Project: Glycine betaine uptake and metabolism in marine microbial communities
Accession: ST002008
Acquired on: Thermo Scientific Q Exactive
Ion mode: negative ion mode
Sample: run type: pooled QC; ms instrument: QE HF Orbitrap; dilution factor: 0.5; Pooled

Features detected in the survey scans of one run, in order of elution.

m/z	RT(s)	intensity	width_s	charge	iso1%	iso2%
116.024	722	1.3e5	13	-	-	-
183.067	722	1.3e5	8	-	-	-
130.040	723	4.5e5	23	-	-	-
90.009	723	2.7e5	16	-	-	-
63.999	723	1.7e5	18	-	-	-
173.046	723	1.4e5	14	-	-	-
160.051	723	1.4e5	12	-	-	-
222.915	725	1.8e5	11	-	-	-
115.039	725	1.4e5	37	-	-	-
96.056	726	1.2e5	14	-	-	-
107.043	727	3.8e5	7	-	-	-
198.078	727	1.7e5	19	-	-	-
202.003	727	1.2e5	7	-	-	-
157.012	727	1.2e5	6	-	-	-
186.025	728	2.8e5	10	-	-	-
128.034	728	2.4e5	11	-	-	-
168.027	728	1.7e5	12	-	-	-
114.019	728	1.4e5	9	-	-	-
105.935	729	2.1e5	33	-	-	-
226.018	730	1.9e5	7	-	-	-
102.055	731	2.7e5	13	-	-	-
78.918	731	1.3e5	9	-	-	-
286.889	734	9.7e4	16	-	-	-
61.017	735	3.5e5	18	-	-	-
61.027	736	3.2e5	21	-	-	-
214.077	736	1.1e5	9	-	-	-
61.005	737	2.6e5	10	-	-	-
82.029	738	3.5e5	7	-	-	-
114.019	738	1.6e5	7	-	-	-
157.012	738	1.1e5	10	-	-	-
214.048	739	1.8e5	10	-	-	-
132.029	739	1.6e5	13	-	-	-
85.028	739	1.4e5	17	-	-	-
116.933	740	1.2e5	13	-	-	-
203.928	741	1.2e5	44	-	-	-
222.915	742	1.2e5	10	-	-	-
171.138	742	1.0e5	17	-	-	-
322.919	742	1.0e5	8	-	-	-
146.024	743	1.2e5	8	-	-	-
122.035	744	2.7e5	13	-	-	-
175.062	744	1.7e5	12	-	-	-
110.035	744	1.5e5	14	-	-	-
144.056	744	1.4e5	12	-	-	-
131.035	745	2.6e5	18	-	-	-
191.975	745	1.7e5	10	-	-	-
141.000	745	8.4e4	7	-	-	-
189.078	746	1.4e5	14	-	-	-
222.930	746	1.4e5	10	-	-	-
105.935	748	1.8e5	74	-	-	-
60.975	748	1.3e5	11	-	-	-
136.051	749	4.1e5	9	-	-	-
147.029	749	3.6e5	14	-	-	-
87.008	749	1.9e5	122	-	-	-
61.010	749	1.6e5	14	-	-	-
77.053	749	1.2e5	11	-	-	-
61.004	750	2.7e5	7	-	-	-
171.015	750	2.7e5	12	-	-	-
60.978	750	2.5e5	11	-	-	-
265.910	750	1.6e5	25	-	-	-
112.985	750	7.1e4	6	-	-	-
125.899	751	1.1e5	12	-	-	-
60.967	752	3.8e5	6	-	-	-
61.027	752	2.6e5	11	-	-	-
145.013	752	1.2e5	5	-	-	-
61.036	753	3.2e5	81	-	-	-
112.998	753	1.1e5	14	-	-	-
228.001	754	1.8e5	18	-	-	-
80.011	754	1.3e5	18	-	-	-
248.922	754	1.1e5	12	-	-	-
129.091	755	9.3e4	12	-	-	-
237.124	756	1.2e5	12	-	-	-
76.990	757	3.4e5	157	-	-	-
256.911	757	2.0e5	26	-	-	-
256.947	757	1.4e5	45	-	-	-
61.004	758	2.6e5	21	-	-	-
228.000	759	2.1e5	76	-	-	-
171.006	759	1.4e5	12	-	-	-
114.019	759	1.3e5	8	-	-	-
171.138	759	1.3e5	20	-	-	-
124.051	760	2.0e5	8	-	-	-
177.077	760	1.8e5	7	-	-	-
138.066	760	1.7e5	7	-	-	-
227.995	761	1.5e5	16	-	-	-
87.019	761	1.2e5	11	-	-	-
61.998	762	2.0e5	31	-	-	-
92.024	763	4.7e5	9	-	-	-
134.035	763	4.1e5	7	-	-	-
157.051	763	3.9e5	7	-	-	-
186.078	763	3.6e5	6	-	-	-
159.067	763	3.3e5	7	-	-	-
95.024	763	2.7e5	13	-	-	-
352.146	763	2.5e5	10	-	-	-
107.024	763	2.0e5	7	-	-	-
74.023	763	2.0e5	11	-	-	-
110.035	763	1.8e5	7	-	-	-
121.040	763	1.7e5	7	-	-	-
146.071	763	1.6e5	7	-	-	-
181.014	763	1.4e5	8	-	-	-
144.056	763	1.3e5	9	-	-	-
88.003	763	1.2e5	26	-	-	-
115.039	765	1.2e5	16	-	-	-
63.999	769	1.9e5	26	-	-	-
80.011	770	1.3e5	14	-	-	-
150.959	770	1.1e5	6	-	-	-
280.906	772	2.1e5	24	-	-	-
99.019	773	9.7e4	17	-	-	-
103.003	774	2.4e5	17	-	-	-
237.124	774	9.9e4	10	-	-	-
65.013	775	2.9e5	8	-	-	-
124.051	775	2.0e5	7	-	-	-
208.950	775	1.7e5	7	-	-	-
192.972	775	1.4e5	13	-	-	-
348.870	775	8.5e4	5	-	-	-
121.028	775	3.6e5	19	-	-	-
166.022	775	1.6e5	9	-	-	-
111.055	775	1.3e5	16	-	-	-
114.019	775	1.1e5	5	-	-	-
157.051	777	3.0e5	10	-	-	-
138.066	777	1.5e5	8	-	-	-
133.984	780	2.0e5	10	-	-	-
206.952	781	3.0e5	96	-	-	-
112.998	781	9.9e4	15	-	-	-
230.967	782	1.1e5	13	-	-	-
138.019	782	1.1e5	14	-	-	-
133.013	783	5.6e5	19	-	-	-
60.957	783	3.5e5	50	-	-	-
222.915	783	1.6e5	9	-	-	-
61.004	784	2.4e5	10	-	-	-
203.928	784	1.7e5	16	-	-	-
253.903	784	1.3e5	10	-	-	-
286.889	784	9.3e4	7	-	-	-
199.170	785	1.0e5	7	-	-	-
115.039	785	9.8e4	24	-	-	-
237.124	785	9.0e4	9	-	-	-
88.003	785	8.1e4	5	-	-	-
61.016	786	3.1e5	7	-	-	-
60.967	786	3.0e5	10	-	-	-
304.921	786	1.3e5	11	-	-	-
192.972	786	1.0e5	8	-	-	-
61.027	787	2.8e5	9	-	-	-
248.922	787	1.5e5	18	-	-	-
174.974	787	1.3e5	13	-	-	-
348.870	787	8.7e4	9	-	-	-
188.954	788	2.2e5	86	-	-	-
322.919	790	1.5e5	17	-	-	-
227.995	790	1.4e5	7	-	-	-
140.965	790	4.1e5	91	-	-	-
84.008	790	1.9e5	42	-	-	-
265.910	790	1.6e5	40	-	-	-
244.904	790	1.2e5	8	-	-	-
238.949	791	2.5e5	79	-	-	-
236.915	791	1.1e5	10	-	-	-
190.974	792	2.7e5	49	-	-	-
215.074	792	2.2e5	22	-	-	-
63.999	792	1.8e5	10	-	-	-
166.054	793	1.7e5	14	-	-	-
274.909	793	1.1e5	10	-	-	-
132.983	794	5.6e5	43	-	-	-
61.027	794	3.6e5	45	-	-	-
171.138	794	1.1e5	10	-	-	-
222.930	795	1.5e5	22	-	-	-
120.056	796	5.3e5	11	-	-	-
68.013	796	5.2e5	14	-	-	-
134.035	796	4.8e5	4	-	-	-
122.035	796	4.2e5	11	-	-	-
171.067	796	4.0e5	15	-	-	-
123.055	796	3.7e5	7	-	-	-
138.066	796	2.8e5	11	-	-	-
272.924	796	2.4e5	61	-	-	-
99.019	796	2.0e5	12	-	-	-
192.972	796	1.0e5	5	-	-	-
118.040	797	3.8e5	20	-	-	-
112.998	797	1.2e5	7	-	-	-
61.036	798	2.8e5	27	-	-	-
146.024	799	9.3e4	18	-	-	-
163.062	800	5.6e5	7	-	-	-
121.051	800	5.5e5	14	-	-	-
105.045	800	5.2e5	7	-	-	-
148.051	800	5.2e5	8	-	-	-
130.040	800	4.9e5	15	-	-	-
157.051	800	4.8e5	11	-	-	-
175.062	800	4.6e5	13	-	-	-
186.078	800	4.4e5	10	-	-	-
150.066	800	4.4e5	10	-	-	-
159.067	800	3.7e5	7	-	-	-
95.024	800	3.6e5	9	-	-	-
133.051	800	3.3e5	19	-	-	-
172.976	800	3.2e5	94	-	-	-
189.078	800	3.0e5	10	-	-	-
177.078	800	2.9e5	8	-	-	-
198.078	800	2.0e5	9	-	-	-
172.062	800	2.0e5	14	-	-	-
173.046	800	1.9e5	7	-	-	-
144.056	800	1.8e5	11	-	-	-
121.040	800	1.8e5	16	-	-	-
93.008	800	1.6e5	13	-	-	-
213.089	800	1.5e5	8	-	-	-
111.019	800	1.4e5	9	-	-	-
202.073	800	1.4e5	7	-	-	-
119.024	800	1.2e5	7	-	-	-
